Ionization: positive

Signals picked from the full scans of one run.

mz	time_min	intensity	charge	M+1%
778.486	14.72	1.7e1	-	-
449.238	14.74	5.4e1	-	-
615.360	14.74	4.5e1	-	-
578.155	14.74	3.5e1	-	-
270.591	14.74	3.2e1	-	-
620.565	14.74	2.5e1	-	-
580.543	14.74	2.1e1	-	-
639.353	14.74	1.9e1	-	-
271.590	14.74	1.8e1	-	-
1024.358	14.74	1.8e1	-	-
165.986	14.74	1.7e1	-	-
588.518	14.74	1.4e1	-	-
508.245	14.75	2.7e1	-	-
1021.369	14.75	2.6e1	-	-
674.386	14.75	2.3e1	-	-
271.084	14.76	5.3e1	-	-
537.152	14.76	4.1e1	-	-
640.359	14.76	1.7e1	-	-
544.168	14.76	1.4e1	-	-
622.583	14.76	2.7e1	-	-
594.553	14.76	2.4e1	-	-
767.398	14.76	2.4e1	-	-
639.084	14.77	3.5e1	1	49
578.524	14.77	2.3e1	-	-
540.164	14.78	6.1e1	-	-
449.233	14.78	5.4e1	-	-
616.360	14.78	4.9e1	-	-
743.398	14.78	4.2e1	-	-
269.084	14.78	2.2e1	-	-
492.430	14.78	2.2e1	-	-
142.990	14.78	2.0e1	-	-
636.591	14.78	1.9e1	-	-
572.458	14.79	1.9e1	-	-
640.063	14.79	1.5e1	-	-
691.387	14.80	2.9e1	-	-
632.564	14.80	1.8e1	-	-
467.247	14.81	6.3e1	-	-
689.444	14.81	2.9e1	-	-
527.399	14.81	2.8e1	-	-
454.714	14.81	1.7e1	-	-
